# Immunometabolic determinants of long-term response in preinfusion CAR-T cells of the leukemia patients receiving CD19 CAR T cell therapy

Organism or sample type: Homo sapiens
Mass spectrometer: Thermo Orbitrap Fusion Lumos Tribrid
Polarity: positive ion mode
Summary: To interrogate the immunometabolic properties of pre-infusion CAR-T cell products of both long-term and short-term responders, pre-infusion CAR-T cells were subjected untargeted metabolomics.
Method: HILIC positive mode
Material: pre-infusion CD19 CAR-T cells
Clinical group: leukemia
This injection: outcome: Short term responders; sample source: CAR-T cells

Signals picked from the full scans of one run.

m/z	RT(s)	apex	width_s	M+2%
682.0219	419	7.6e5	8	-
93.6703	419	7.1e5	5	-
108.2524	419	8.5e5	8	-
84.5587	420	8.8e5	7	-
133.9824	420	5.8e5	10	-
128.7510	420	9.8e5	7	-
747.0008	420	9.7e5	7	-
297.9889	421	9.2e5	6	-
789.9923	421	8.7e5	5	-
748.9903	422	8.1e5	5	-
667.4883	423	5.0e5	3	-
80.9478	423	4.6e5	5	-
448.9785	423	3.8e5	7	-
625.9856	424	7.7e5	5	-
768.9576	424	6.3e5	2	-
567.9893	424	4.7e5	6	-
284.9724	424	1.0e6	9	-
727.9564	424	4.4e5	3	-
620.9718	424	3.8e5	5	-
353.9761	424	2.4e5	7	-
433.0400	425	8.5e5	3	-
334.1066	425	5.9e5	9	-
538.9687	425	5.3e5	5	-
366.9753	425	4.6e5	7	-
721.0027	425	3.8e5	4	-
686.9564	425	2.8e5	2	-
202.9692	425	2.4e5	11	-
224.1987	425	4.4e5	11	-
90.0913	425	3.3e5	6	-
116.0705	425	1.7e5	48	-
736.9712	425	1.5e5	4	-
292.9599	426	6.6e5	8	-
115.0865	426	5.2e5	7	-
174.0138	426	4.7e5	4	-
87.0916	426	4.6e5	18	-
420.0234	426	4.2e5	6	-
256.0169	426	3.3e5	3	-
517.9820	426	2.6e5	4	-
164.9301	426	2.1e5	5	-
122.0812	426	2.0e5	3	-
